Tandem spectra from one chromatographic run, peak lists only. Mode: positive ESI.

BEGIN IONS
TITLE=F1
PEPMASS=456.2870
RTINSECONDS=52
59.0631 186
88.1126 999
119.0846 35
439.3275 72
454.7302 33
END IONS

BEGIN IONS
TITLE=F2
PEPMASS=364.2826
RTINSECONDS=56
88.1121 721
151.0965 35
152.0600 23
218.9394 28
263.1353 27
281.1651 53
329.2050 22
329.2558 76
347.1111 36
347.2182 81
347.2433 18
347.2858 19
347.3159 35
364.2873 999
END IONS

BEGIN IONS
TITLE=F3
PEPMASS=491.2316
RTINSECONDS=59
59.0632 115
226.9839 6
408.2698 6
409.1715 15
414.1988 31
430.8510 10
430.9418 17
431.2437 23
456.2607 14
456.3195 6
474.2538 6
474.2782 10
489.6943 8
491.2303 999
END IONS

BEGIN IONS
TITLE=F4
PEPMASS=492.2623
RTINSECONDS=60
59.0618 192
88.1132 608
124.9975 106
184.0729 999
307.1042 60
363.1748 69
419.2448 52
433.1387 56
439.3481 59
451.1859 59
457.3625 86
474.2962 182
475.2371 166
475.2971 170
END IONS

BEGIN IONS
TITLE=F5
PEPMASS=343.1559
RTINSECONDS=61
59.0632 42
105.0329 238
123.1210 54
163.0734 999
283.1074 41
283.1644 41
287.0633 72
301.1307 100
302.0995 63
302.1469 784
302.1678 47
326.2351 44
326.2657 44
343.1588 66
END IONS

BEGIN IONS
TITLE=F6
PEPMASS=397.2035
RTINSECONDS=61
59.0635 25
119.0850 470
133.0665 26
135.0820 50
247.1403 27
256.9633 21
263.1252 430
274.2740 41
336.9056 34
337.2024 76
379.2987 28
380.3127 25
380.3224 31
397.2011 999
END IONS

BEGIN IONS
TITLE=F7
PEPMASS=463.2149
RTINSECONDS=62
59.0638 999
301.1521 166
342.0201 133
380.9534 140
403.1079 96
403.2099 96
407.0721 145
422.1849 589
428.2280 297
430.0742 99
430.0933 149
445.2908 303
446.1170 126
446.1311 152
END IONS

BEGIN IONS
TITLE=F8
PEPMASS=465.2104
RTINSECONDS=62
59.0634 88
69.0433 36
133.0657 36
184.0688 80
301.1412 48
331.0968 50
337.1803 29
349.1033 44
385.2911 105
405.1527 67
405.1764 72
407.2672 56
448.1277 25
465.2095 999
END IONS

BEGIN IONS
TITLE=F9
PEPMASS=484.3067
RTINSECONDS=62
71.0857 29
73.0634 31
85.1021 33
88.1132 287
89.0616 131
133.0844 217
177.1085 145
221.1331 61
245.2077 67
273.2409 25
327.1993 447
391.3003 27
467.3586 999
484.3079 716
END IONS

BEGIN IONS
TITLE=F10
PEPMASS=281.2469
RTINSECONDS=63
57.0733 32
58.0764 28
121.0293 40
122.0318 30
123.0357 37
149.0225 596
150.0255 880
151.0280 999
205.0858 45
206.0915 65
207.0899 153
239.1693 25
263.2311 34
281.2475 131
END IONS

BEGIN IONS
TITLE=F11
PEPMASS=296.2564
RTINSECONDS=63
121.0284 27
149.0227 999
205.0852 202
279.1586 271
296.2540 81
END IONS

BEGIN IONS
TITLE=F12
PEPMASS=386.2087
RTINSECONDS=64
57.0732 37
88.1121 28
131.0838 32
159.0795 93
173.1330 43
187.1087 52
201.1315 30
215.1417 327
219.0966 27
219.1365 88
257.0576 26
313.1201 999
369.1851 340
386.2087 533
END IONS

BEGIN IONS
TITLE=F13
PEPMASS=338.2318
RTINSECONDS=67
59.0626 999
60.0630 165
60.0823 311
84.0802 137
88.1109 149
133.0674 259
278.9574 114
279.1626 159
297.0045 94
303.2231 119
320.2190 98
321.2028 98
321.2419 110
321.2549 195
END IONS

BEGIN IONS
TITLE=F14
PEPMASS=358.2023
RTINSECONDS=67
91.0537 34
98.9746 40
149.0255 82
165.0731 43
175.0219 37
205.0885 37
229.0435 56
247.0616 46
256.9630 473
313.1390 151
341.0931 999
341.1866 34
341.2615 89
358.2023 389
END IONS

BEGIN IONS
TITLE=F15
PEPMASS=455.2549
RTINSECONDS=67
59.0621 466
384.3465 26
402.3641 23
420.3511 21
437.2641 12
438.3545 18
455.2548 999
END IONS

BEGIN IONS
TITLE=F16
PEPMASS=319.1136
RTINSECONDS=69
88.0742 43
91.0569 44
123.0872 34
218.1123 34
256.2604 147
257.2685 617
284.2473 39
284.2711 88
301.1948 80
301.2216 60
301.2877 113
302.1663 153
302.1903 40
319.1150 999
END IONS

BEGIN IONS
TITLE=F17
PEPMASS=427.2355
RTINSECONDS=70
59.0621 173
119.0854 37
262.9906 25
315.1825 8
325.1502 8
329.1116 32
344.9930 24
367.1730 17
382.9853 9
385.1802 38
386.1711 17
409.2924 33
410.2666 18
427.2341 999
END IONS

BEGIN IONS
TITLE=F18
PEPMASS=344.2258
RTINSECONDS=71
98.9845 63
174.9868 43
215.0323 42
221.1146 35
228.0986 40
250.9990 94
255.2272 125
295.2280 81
303.1516 53
309.2472 41
327.0040 160
327.0782 999
327.2074 88
327.2627 84
END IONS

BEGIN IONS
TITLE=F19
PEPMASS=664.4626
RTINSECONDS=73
59.0632 8
89.0590 10
133.0858 20
177.1155 30
184.0722 82
268.1124 14
277.2143 44
361.2765 16
386.2222 8
439.2122 13
549.5046 10
608.3952 16
647.4409 140
664.4587 999
END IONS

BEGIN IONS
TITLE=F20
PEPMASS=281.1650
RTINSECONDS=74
121.0270 39
122.0327 44
123.0312 21
149.0232 462
150.0255 803
151.0270 999
205.0862 32
206.0898 33
207.0907 182
239.1508 35
263.2374 22
281.1649 257
END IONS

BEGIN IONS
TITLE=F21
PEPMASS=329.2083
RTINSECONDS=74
59.0632 14
98.9838 80
174.9890 30
176.9864 39
193.1035 16
208.9915 11
251.0116 14
253.0031 20
268.2649 190
270.1507 23
276.1960 10
294.2525 10
312.2287 28
329.2079 999
END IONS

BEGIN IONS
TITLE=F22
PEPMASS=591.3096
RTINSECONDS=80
59.0613 82
177.1196 50
291.2276 45
292.2370 74
313.1575 50
313.2234 48
313.2381 77
336.2432 50
428.3264 42
448.2585 46
531.2670 56
574.3967 249
574.4173 111
591.3105 999
END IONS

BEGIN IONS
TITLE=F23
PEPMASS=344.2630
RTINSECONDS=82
98.9843 95
129.0685 40
152.0641 55
177.0934 79
215.0230 65
250.9959 136
255.2079 58
309.2769 81
327.0114 198
327.0786 999
327.2084 133
327.2462 65
327.2908 42
344.2589 567
END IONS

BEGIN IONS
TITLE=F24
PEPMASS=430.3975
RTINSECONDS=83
59.0659 170
88.1102 52
88.1177 44
95.0836 20
102.1295 95
269.2718 34
353.1913 78
356.3362 79
394.2986 41
413.2138 85
413.2639 63
413.3142 42
413.3372 190
430.4015 999
END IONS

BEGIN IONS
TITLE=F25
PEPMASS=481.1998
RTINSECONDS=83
301.1425 39
338.2752 33
377.1960 35
380.1567 35
420.9706 18
421.2133 55
421.2399 18
440.1182 9
481.2007 999
END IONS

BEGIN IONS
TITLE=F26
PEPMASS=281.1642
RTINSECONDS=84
121.0279 51
122.0335 39
123.0347 44
127.0909 28
149.0233 526
150.0255 938
151.0274 999
205.0875 59
206.0898 76
207.0902 205
239.1514 34
264.1990 23
265.0205 42
281.1653 375
END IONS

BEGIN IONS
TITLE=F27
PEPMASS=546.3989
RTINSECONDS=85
89.0610 11
121.0656 11
133.0864 31
165.0940 12
177.1126 19
184.0732 117
209.1167 9
247.2050 30
291.2324 41
335.2600 21
403.2310 57
528.3389 13
529.3740 254
546.3969 999
END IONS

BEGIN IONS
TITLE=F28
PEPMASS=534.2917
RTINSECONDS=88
105.0688 18
162.9566 13
184.0732 23
239.1396 10
249.1151 21
279.1552 11
313.2658 9
369.1761 38
383.1454 10
475.2211 103
489.2269 113
517.2451 33
517.3397 31
534.2938 999
END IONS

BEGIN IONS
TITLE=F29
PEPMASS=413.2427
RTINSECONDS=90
59.0642 999
115.0739 93
119.0889 189
133.0615 359
252.1859 321
261.1204 140
266.0447 141
267.1844 94
301.1386 612
301.1589 97
353.1544 353
353.2214 326
353.2681 109
395.3235 57
END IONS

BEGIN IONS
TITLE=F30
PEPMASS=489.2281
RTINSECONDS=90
105.0711 256
119.0466 51
249.1154 73
341.1327 41
357.2903 140
369.1506 64
369.1677 125
383.1394 100
392.3471 56
416.2195 50
429.1808 73
429.2542 55
472.2799 106
489.2260 999
END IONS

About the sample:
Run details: method: positive mode QTOF lipidomics; run type: pooled QC
Title: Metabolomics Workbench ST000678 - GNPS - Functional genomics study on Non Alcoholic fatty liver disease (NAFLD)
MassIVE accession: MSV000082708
